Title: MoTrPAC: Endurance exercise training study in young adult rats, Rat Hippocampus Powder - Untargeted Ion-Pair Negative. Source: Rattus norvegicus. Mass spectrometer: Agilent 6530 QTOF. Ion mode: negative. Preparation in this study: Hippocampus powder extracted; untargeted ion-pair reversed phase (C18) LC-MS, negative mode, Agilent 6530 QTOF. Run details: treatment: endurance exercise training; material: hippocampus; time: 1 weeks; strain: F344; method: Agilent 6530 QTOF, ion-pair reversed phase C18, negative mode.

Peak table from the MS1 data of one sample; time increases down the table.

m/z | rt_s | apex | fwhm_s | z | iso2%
827.046 | 588 | 1.9e3 | 6 | 1 | 31
884.001 | 588 | 1.5e3 | 5 | - | -
901.962 | 588 | 1.4e3 | 6 | - | -
882.031 | 589 | 3.0e3 | 4 | - | -
306.077 | 589 | 2.9e3 | 6 | - | -
1180.032 | 589 | 1.8e3 | 5 | - | -
1146.045 | 590 | 4.0e3 | 4 | - | -
1107.141 | 590 | 3.9e3 | 4 | 1 | -
806.049 | 590 | 3.2e3 | 4 | - | -
904.014 | 590 | 2.5e3 | 4 | - | -
1068.121 | 590 | 1.7e3 | 4 | - | -
1129.124 | 590 | 1.6e3 | 6 | - | -
1148.043 | 590 | 9.9e2 | 7 | - | -
1048.077 | 591 | 4.0e3 | 5 | 1 | -
1104.046 | 591 | 2.7e3 | 6 | 1 | -
696.144 | 591 | 2.1e3 | 9 | - | -
820.914 | 591 | 2.0e3 | 4 | - | -
1102.078 | 591 | 1.3e3 | 4 | - | -
847.137 | 591 | 1.2e3 | 5 | 1 | -
771.080 | 591 | 1.1e3 | 5 | - | -
742.992 | 591 | 9.8e2 | 10 | - | -
885.967 | 592 | 3.7e3 | 6 | - | -
782.016 | 592 | 3.4e3 | 8 | 1 | -
436.957 | 592 | 2.5e3 | 6 | - | -
641.204 | 592 | 2.2e3 | 5 | 1 | -
1084.926 | 592 | 2.0e3 | 6 | - | -
1169.094 | 592 | 1.8e3 | 5 | 1 | -
1160.912 | 592 | 1.8e3 | 5 | - | -
1042.056 | 592 | 1.7e3 | 8 | - | -
907.952 | 592 | 1.6e3 | 9 | - | -
1122.011 | 592 | 1.2e3 | 6 | - | -
1045.138 | 592 | 1.2e3 | 4 | - | -
1135.105 | 592 | 1.1e3 | 5 | - | -
1138.929 | 592 | 1.0e3 | 4 | - | -
542.070 | 592 | 1.0e3 | 6 | - | -
523.990 | 593 | 4.2e3 | 5 | - | -
722.948 | 593 | 3.9e3 | 8 | 1 | -
863.985 | 593 | 1.6e3 | 4 | - | -
1056.933 | 593 | 1.5e3 | 7 | - | -
1081.990 | 593 | 1.3e3 | 5 | - | -
716.935 | 593 | 1.3e3 | 8 | - | -
545.972 | 593 | 1.2e3 | 11 | - | -
1165.961 | 593 | 1.1e3 | 11 | - | -
1046.981 | 593 | 9.8e2 | 6 | - | -
744.929 | 593 | 9.7e2 | 12 | - | -
720.012 | 594 | 3.7e3 | 7 | - | -
681.071 | 594 | 2.3e3 | 7 | - | -
1143.977 | 594 | 2.2e3 | 7 | - | -
685.005 | 594 | 2.1e3 | 5 | - | -
1161.936 | 594 | 1.1e3 | 7 | - | -
1158.924 | 594 | 1.0e3 | 6 | - | -
772.039 | 595 | 2.8e3 | 5 | - | -
441.042 | 595 | 2.4e3 | 6 | - | -
807.045 | 595 | 2.4e3 | 9 | 1 | -
912.077 | 595 | 2.1e3 | 8 | 1 | -
905.962 | 595 | 1.9e3 | 6 | - | -
1147.040 | 595 | 1.9e3 | 8 | - | -
612.012 | 595 | 1.3e3 | 14 | - | -
739.007 | 595 | 1.2e3 | 5 | - | -
826.039 | 595 | 1.1e3 | 6 | - | -
1021.077 | 595 | 1.0e3 | 4 | - | -
1134.016 | 595 | 9.8e2 | 10 | - | -
999.110 | 596 | 3.6e3 | 8 | 1 | -
781.037 | 596 | 3.0e3 | 10 | - | -
934.057 | 596 | 1.1e3 | 10 | - | -
686.050 | 596 | 1.1e3 | 7 | - | -
1169.021 | 596 | 9.9e2 | 7 | - | -
773.087 | 596 | 9.0e2 | 16 | 1 | -
868.070 | 597 | 2.4e3 | 7 | - | -
869.049 | 597 | 2.3e3 | 13 | 1 | -
530.007 | 597 | 2.1e3 | 12 | - | -
1136.026 | 597 | 1.9e3 | 6 | - | -
803.971 | 597 | 1.8e3 | 8 | - | -
831.963 | 597 | 1.7e3 | 7 | - | -
369.000 | 597 | 1.7e3 | 4 | - | -
1070.974 | 597 | 1.6e3 | 6 | - | -
1158.996 | 597 | 1.3e3 | 5 | - | -
891.900 | 597 | 1.2e3 | 5 | 1 | 68
1088.003 | 598 | 3.9e3 | 6 | - | -
1120.030 | 598 | 3.0e3 | 6 | 1 | 31
1158.007 | 598 | 2.9e3 | 6 | - | -
1142.012 | 598 | 2.6e3 | 6 | 1 | -
1171.962 | 598 | 2.2e3 | 9 | 1 | -
730.978 | 598 | 2.1e3 | 6 | - | -
532.981 | 598 | 2.0e3 | 14 | - | -
818.010 | 598 | 2.0e3 | 8 | - | -
1022.952 | 598 | 1.9e3 | 5 | - | -
697.180 | 598 | 1.2e3 | 8 | - | -
714.981 | 598 | 1.2e3 | 7 | - | -
1021.089 | 598 | 1.2e3 | 4 | - | -
1054.978 | 598 | 1.1e3 | 6 | - | -
951.140 | 598 | 1.1e3 | 13 | - | -
1175.037 | 599 | 3.3e3 | 6 | 1 | -
1131.972 | 599 | 2.1e3 | 6 | - | -
682.958 | 599 | 1.8e3 | 6 | - | -
674.989 | 599 | 1.5e3 | 5 | - | -
1123.997 | 599 | 1.1e3 | 4 | - | -
1163.993 | 599 | 1.1e3 | 6 | - | -
594.062 | 599 | 9.1e2 | 6 | - | -
769.990 | 600 | 3.5e3 | 7 | - | -
662.011 | 600 | 3.2e3 | 8 | 1 | -
1197.020 | 600 | 2.8e3 | 5 | 1 | -
802.015 | 600 | 2.5e3 | 6 | 1 | -
670.959 | 600 | 1.5e3 | 8 | - | -
518.085 | 600 | 1.3e3 | 5 | - | -
823.998 | 600 | 1.2e3 | 5 | - | -
1002.006 | 600 | 1.1e3 | 6 | - | -
891.021 | 600 | 1.1e3 | 16 | - | -
980.926 | 600 | 1.1e3 | 7 | - | -
1023.987 | 600 | 1.1e3 | 5 | - | -
552.998 | 601 | 1.6e3 | 9 | - | -
683.215 | 601 | 1.3e3 | 8 | - | -
791.974 | 601 | 1.3e3 | 5 | - | -
673.968 | 601 | 1.2e3 | 12 | - | -
978.933 | 601 | 1.2e3 | 7 | - | -
655.997 | 601 | 1.1e3 | 5 | - | -
683.996 | 601 | 9.9e2 | 7 | - | -
405.029 | 602 | 2.4e3 | 6 | - | -
485.102 | 602 | 1.9e3 | 15 | 1 | -
674.082 | 602 | 1.6e3 | 9 | 1 | -
918.997 | 602 | 1.3e3 | 10 | - | -
1111.025 | 602 | 1.1e3 | 6 | - | -
594.003 | 603 | 1.1e3 | 4 | - | -
662.157 | 604 | 2.6e3 | 5 | - | -
604.107 | 604 | 1.3e3 | 7 | - | -
720.144 | 605 | 2.5e3 | 7 | - | -
611.145 | 606 | 3.3e3 | 24 | 1 | -
617.960 | 607 | 1.3e3 | 7 | - | -
683.166 | 607 | 9.1e2 | 7 | - | -
338.989 | 610 | 2.3e3 | 9 | - | -
934.178 | 610 | 1.0e3 | 8 | - | -
1127.997 | 611 | 1.3e3 | 9 | - | -
845.985 | 611 | 1.2e3 | 7 | - | -
360.971 | 611 | 1.1e3 | 16 | - | -
426.113 | 611 | 1.0e3 | 8 | - | -
1040.963 | 612 | 3.7e3 | 5 | 1 | -
404.133 | 612 | 3.0e3 | 8 | - | -
1062.945 | 612 | 2.5e3 | 7 | - | -
1018.981 | 612 | 2.4e3 | 7 | 1 | -
744.127 | 612 | 2.2e3 | 5 | 1 | -
744.931 | 612 | 2.2e3 | 6 | - | -
1084.925 | 612 | 1.7e3 | 7 | - | -
867.968 | 612 | 1.5e3 | 8 | - | -
766.108 | 613 | 1.4e3 | 7 | 1 | -
829.907 | 613 | 1.3e3 | 7 | - | -
1106.908 | 613 | 1.1e3 | 6 | - | -
803.989 | 613 | 1.1e3 | 9 | - | -
912.198 | 613 | 1.0e3 | 6 | - | -
689.159 | 614 | 9.8e2 | 7 | - | -
217.065 | 615 | 2.0e3 | 5 | - | -
762.170 | 615 | 1.3e3 | 8 | 1 | -
435.138 | 615 | 1.3e3 | 5 | - | -
615.904 | 615 | 9.4e2 | 11 | - | -
726.170 | 616 | 2.0e3 | 7 | - | -
762.084 | 616 | 1.3e3 | 6 | - | -
806.043 | 616 | 9.9e2 | 5 | - | -
784.067 | 617 | 1.4e3 | 6 | - | -
302.042 | 617 | 1.2e3 | 5 | - | -
466.049 | 617 | 1.2e3 | 5 | - | -
633.125 | 617 | 1.1e3 | 7 | - | -
387.023 | 617 | 9.1e2 | 10 | - | -
909.377 | 618 | 2.5e3 | 6 | 1 | 29
527.968 | 618 | 1.8e3 | 17 | - | -
444.068 | 618 | 1.4e3 | 8 | - | -
734.158 | 619 | 1.2e3 | 16 | 1 | -
612.949 | 619 | 9.7e2 | 6 | - | -
527.972 | 620 | 1.5e3 | 15 | - | -
913.161 | 621 | 1.1e3 | 10 | - | -
717.086 | 622 | 2.7e3 | 6 | 1 | -
572.219 | 622 | 1.7e3 | 6 | 1 | -
802.060 | 622 | 1.7e3 | 3 | - | -
796.052 | 622 | 1.2e3 | 4 | - | -
495.020 | 622 | 1.1e3 | 8 | - | -
712.110 | 622 | 1.1e3 | 8 | 1 | -
748.160 | 622 | 1.0e3 | 7 | - | -
732.163 | 622 | 9.9e2 | 5 | - | -
665.062 | 623 | 2.8e3 | 7 | 1 | -
963.195 | 623 | 2.7e3 | 5 | 1 | -
643.079 | 623 | 2.5e3 | 6 | - | -
1043.157 | 623 | 2.3e3 | 6 | 1 | 28
683.165 | 623 | 2.1e3 | 10 | 1 | -
1100.149 | 623 | 1.9e3 | 6 | - | -
1013.118 | 623 | 1.7e3 | 5 | - | -
870.040 | 623 | 1.6e3 | 8 | - | -
774.075 | 623 | 1.6e3 | 6 | - | -
1065.139 | 623 | 1.5e3 | 5 | - | -
70.079 | 623 | 1.1e3 | 8 | - | -
593.158 | 624 | 4.1e3 | 5 | 1 | -
1078.167 | 624 | 3.6e3 | 7 | 1 | 20
1056.186 | 624 | 3.3e3 | 6 | 1 | -
848.056 | 624 | 3.2e3 | 8 | 1 | -
991.135 | 624 | 3.2e3 | 6 | 1 | -
941.212 | 624 | 3.1e3 | 5 | 1 | -
289.069 | 624 | 3.1e3 | 5 | - | -
96.009 | 624 | 3.1e3 | 6 | - | -
752.096 | 624 | 3.0e3 | 6 | - | -
128.035 | 624 | 2.9e3 | 6 | - | -
730.112 | 624 | 2.6e3 | 7 | 1 | -
1015.163 | 624 | 2.4e3 | 7 | 1 | 19
637.123 | 624 | 2.2e3 | 5 | - | -
1188.444 | 624 | 2.2e3 | 6 | 1 | -
1180.117 | 624 | 1.6e3 | 6 | 1 | -
976.218 | 624 | 1.6e3 | 5 | - | -
1166.461 | 624 | 1.5e3 | 6 | - | -
1094.161 | 624 | 1.3e3 | 8 | - | -
1037.150 | 624 | 1.2e3 | 6 | - | -
862.369 | 624 | 1.2e3 | 7 | - | -
271.059 | 624 | 1.2e3 | 7 | - | -
1196.111 | 624 | 1.2e3 | 8 | 1 | -
672.129 | 624 | 1.1e3 | 5 | - | -
768.085 | 624 | 1.0e3 | 6 | - | -
937.218 | 624 | 9.9e2 | 6 | - | -
1053.201 | 624 | 9.7e2 | 5 | - | -
347.048 | 625 | 4.0e3 | 6 | - | -
667.107 | 625 | 3.8e3 | 6 | 1 | -
1158.133 | 625 | 3.3e3 | 5 | 1 | 15
410.043 | 625 | 3.3e3 | 6 | - | -
388.061 | 625 | 3.2e3 | 6 | - | -
650.147 | 625 | 3.2e3 | 7 | - | -
949.211 | 625 | 3.0e3 | 6 | 1 | -
749.114 | 625 | 2.9e3 | 7 | - | -
933.247 | 625 | 2.7e3 | 6 | 1 | -
1174.129 | 625 | 2.7e3 | 6 | 1 | -
1075.185 | 625 | 2.7e3 | 5 | 1 | -
146.046 | 625 | 2.5e3 | 7 | - | -
727.130 | 625 | 2.3e3 | 6 | - | -
68.078 | 625 | 2.2e3 | 7 | - | -
689.090 | 625 | 2.0e3 | 6 | - | -
95.158 | 625 | 1.4e3 | 4 | - | -
666.144 | 625 | 1.3e3 | 5 | - | -
69.994 | 625 | 1.2e3 | 7 | - | -
840.386 | 625 | 1.2e3 | 5 | - | -
998.201 | 625 | 1.1e3 | 6 | - | -
729.074 | 625 | 1.1e3 | 5 | - | -
226.035 | 625 | 9.8e2 | 5 | - | -
969.153 | 625 | 9.4e2 | 5 | 1 | -
97.451 | 625 | 9.3e2 | 6 | - | -
790.168 | 626 | 3.9e3 | 8 | 1 | 20
68.245 | 626 | 3.3e3 | 7 | - | -
68.162 | 626 | 3.0e3 | 7 | - | -
68.328 | 626 | 2.3e3 | 7 | - | -
68.411 | 626 | 1.8e3 | 6 | - | -
854.044 | 626 | 1.5e3 | 8 | - | -
95.349 | 626 | 1.5e3 | 5 | - | -
407.068 | 626 | 1.2e3 | 6 | - | -
95.254 | 626 | 1.2e3 | 5 | - | -
68.494 | 626 | 1.2e3 | 6 | - | -
798.340 | 626 | 1.0e3 | 5 | - | -
70.162 | 626 | 1.0e3 | 9 | - | -
1013.176 | 627 | 2.0e3 | 6 | 1 | -
823.154 | 627 | 1.6e3 | 6 | 1 | -
812.148 | 627 | 1.5e3 | 9 | - | -
69.910 | 627 | 1.4e3 | 7 | - | -
743.025 | 628 | 9.9e2 | 12 | - | -
1136.192 | 629 | 3.1e3 | 4 | 1 | -
1035.157 | 629 | 1.2e3 | 5 | - | -
832.099 | 630 | 3.9e3 | 5 | 1 | -
709.087 | 630 | 1.7e3 | 8 | 1 | -
191.020 | 631 | 2.2e3 | 6 | - | -
693.191 | 631 | 2.0e3 | 6 | 1 | -
671.206 | 631 | 1.8e3 | 5 | - | -
237.008 | 631 | 1.7e3 | 5 | - | -
731.073 | 631 | 1.2e3 | 6 | - | -
961.048 | 631 | 1.1e3 | 5 | - | -
715.172 | 631 | 1.0e3 | 4 | - | -
830.189 | 632 | 3.0e3 | 5 | 1 | -
695.282 | 632 | 2.5e3 | 7 | 1 | -
1194.138 | 632 | 1.2e3 | 5 | - | -
653.233 | 632 | 1.1e3 | 6 | - | -
692.196 | 632 | 9.3e2 | 5 | - | -
569.026 | 633 | 3.5e3 | 7 | - | -
795.261 | 633 | 3.4e3 | 6 | 1 | -
1013.064 | 633 | 3.0e3 | 6 | 1 | -
937.150 | 633 | 2.6e3 | 5 | - | -
874.153 | 633 | 2.3e3 | 6 | 1 | -
1081.379 | 633 | 2.0e3 | 4 | 1 | -
512.115 | 633 | 1.5e3 | 7 | - | -
1007.047 | 633 | 1.3e3 | 7 | 1 | -
883.214 | 633 | 1.1e3 | 6 | - | -
959.132 | 633 | 1.0e3 | 6 | - | -
509.140 | 634 | 3.1e3 | 8 | 1 | -
654.003 | 634 | 2.3e3 | 8 | 1 | -
515.090 | 634 | 2.3e3 | 5 | - | -
506.026 | 634 | 2.0e3 | 7 | - | -
591.142 | 634 | 1.8e3 | 7 | - | -
798.235 | 634 | 1.8e3 | 6 | 1 | -
1035.037 | 634 | 1.6e3 | 7 | - | -
600.066 | 634 | 1.5e3 | 7 | - | -
675.986 | 634 | 1.2e3 | 7 | - | -
972.233 | 634 | 1.0e3 | 6 | 1 | -
738.982 | 635 | 1.7e3 | 6 | - | -
1029.025 | 635 | 1.1e3 | 5 | - | -
760.967 | 635 | 9.1e2 | 6 | - | -
410.143 | 636 | 1.3e3 | 6 | - | -
685.043 | 636 | 9.5e2 | 6 | - | -
543.966 | 637 | 1.3e3 | 12 | - | -
1086.067 | 637 | 1.1e3 | 5 | - | -
934.073 | 637 | 1.0e3 | 7 | - | -
521.983 | 638 | 3.6e3 | 11 | - | -
792.946 | 638 | 1.8e3 | 6 | - | -
645.010 | 638 | 1.2e3 | 7 | - | -
962.899 | 638 | 1.0e3 | 4 | - | -
1064.081 | 638 | 9.1e2 | 4 | - | -
708.123 | 639 | 2.4e3 | 6 | 1 | -
707.971 | 639 | 2.3e3 | 7 | - | -
685.985 | 639 | 1.7e3 | 5 | - | -
686.035 | 639 | 1.6e3 | 6 | - | -
628.942 | 639 | 1.3e3 | 6 | - | -
665.155 | 640 | 2.2e3 | 9 | 1 | -
793.102 | 640 | 1.1e3 | 6 | 1 | -
877.924 | 641 | 1.4e3 | 7 | - | -
533.174 | 641 | 1.1e3 | 9 | - | -
869.126 | 642 | 2.0e3 | 5 | 1 | -
847.136 | 642 | 1.0e3 | 6 | - | -
1013.191 | 643 | 3.9e3 | 7 | 1 | 31
891.109 | 643 | 3.1e3 | 5 | 1 | -
828.112 | 643 | 3.0e3 | 5 | 1 | -
1035.173 | 643 | 1.8e3 | 6 | 1 | -
976.087 | 643 | 1.5e3 | 6 | - | -
771.070 | 643 | 1.1e3 | 7 | - | -
1057.152 | 644 | 1.3e3 | 7 | 1 | -
482.962 | 645 | 1.5e3 | 7 | - | -
1040.037 | 645 | 1.0e3 | 20 | - | -
914.984 | 647 | 1.4e3 | 10 | - | -
1127.201 | 647 | 1.3e3 | 4 | 1 | -
1096.576 | 647 | 9.4e2 | 7 | - | -
707.077 | 648 | 3.5e3 | 6 | - | -
621.038 | 648 | 2.7e3 | 9 | 1 | -
342.044 | 648 | 1.8e3 | 6 | - | -
1072.113 | 648 | 1.1e3 | 5 | - | -
427.023 | 648 | 1.0e3 | 5 | - | -
751.043 | 648 | 9.9e2 | 5 | - | -
660.013 | 648 | 9.4e2 | 6 | - | -
826.010 | 648 | 9.3e2 | 8 | - | -
1192.089 | 649 | 3.7e3 | 6 | 1 | 20
302.052 | 649 | 3.4e3 | 7 | 1 | -
1028.145 | 649 | 3.3e3 | 5 | 1 | -
1006.166 | 649 | 3.0e3 | 3 | - | -
729.058 | 649 | 2.0e3 | 5 | - | -
1050.130 | 649 | 1.8e3 | 5 | 1 | -
1170.109 | 649 | 1.4e3 | 5 | - | -
419.987 | 649 | 1.3e3 | 6 | - | -
879.969 | 649 | 9.9e2 | 7 | - | -
638.030 | 650 | 2.6e3 | 8 | - | -
755.074 | 650 | 2.2e3 | 7 | 1 | -
432.126 | 650 | 1.2e3 | 8 | - | -
1033.990 | 650 | 1.1e3 | 24 | - | -
886.995 | 650 | 1.1e3 | 6 | - | -
893.004 | 651 | 3.6e3 | 8 | 1 | -
827.059 | 651 | 1.5e3 | 5 | - | -
240.051 | 651 | 1.4e3 | 5 | - | -
621.924 | 651 | 1.0e3 | 11 | - | -
1087.133 | 652 | 1.9e3 | 6 | 1 | -
587.978 | 652 | 1.5e3 | 8 | - | -
558.901 | 652 | 1.3e3 | 10 | - | -
1109.115 | 652 | 1.2e3 | 5 | - | -
625.942 | 652 | 1.0e3 | 7 | - | -
521.009 | 652 | 1.0e3 | 8 | - | -
788.049 | 652 | 1.0e3 | 8 | - | -
776.109 | 653 | 1.8e3 | 9 | 1 | -
1065.897 | 653 | 1.5e3 | 7 | 1 | -
1050.950 | 653 | 1.4e3 | 7 | - | -
1072.923 | 653 | 1.2e3 | 7 | - | -
1078.927 | 654 | 3.4e3 | 6 | 1 | -
1050.938 | 654 | 1.7e3 | 6 | - | -
1100.911 | 654 | 1.7e3 | 6 | 1 | -
739.203 | 654 | 1.5e3 | 10 | 1 | -
603.956 | 654 | 1.3e3 | 9 | - | -
612.948 | 655 | 3.1e3 | 8 | 1 | -
549.953 | 655 | 1.9e3 | 11 | - | -
1122.895 | 655 | 1.4e3 | 6 | - | -
793.930 | 655 | 1.0e3 | 6 | - | -
804.885 | 656 | 1.2e3 | 6 | - | -
824.181 | 656 | 9.8e2 | 8 | - | -
768.183 | 657 | 1.7e3 | 6 | 1 | -
634.931 | 657 | 1.7e3 | 10 | - | -
674.030 | 657 | 1.0e3 | 7 | 1 | -
652.046 | 658 | 4.0e3 | 8 | 1 | -
733.145 | 658 | 9.5e2 | 8 | - | -
790.167 | 658 | 9.4e2 | 8 | - | -
719.908 | 659 | 1.3e3 | 10 | - | -
889.863 | 659 | 9.6e2 | 12 | - | -
663.046 | 664 | 1.3e3 | 6 | - | -
194.989 | 672 | 3.0e3 | 8 | - | -
132.924 | 672 | 2.7e3 | 6 | - | -
130.993 | 672 | 1.6e3 | 7 | - | -
178.977 | 673 | 3.9e3 | 7 | - | -
443.182 | 673 | 1.7e3 | 6 | - | -
116.928 | 673 | 1.2e3 | 8 | - | -
84.991 | 673 | 1.2e3 | 7 | - | -
241.010 | 674 | 1.6e3 | 8 | - | -
112.986 | 675 | 2.4e3 | 9 | - | -
162.982 | 675 | 1.1e3 | 4 | - | -
1168.049 | 675 | 9.8e2 | 13 | 1 | -
1146.067 | 676 | 4.2e3 | 9 | 1 | -
1127.095 | 676 | 2.5e3 | 8 | 1 | -
1131.105 | 676 | 1.3e3 | 9 | 1 | -
1115.642 | 676 | 1.1e3 | 7 | - | -
1149.077 | 676 | 1.0e3 | 11 | 1 | -
1082.168 | 677 | 2.2e3 | 5 | 2 | -
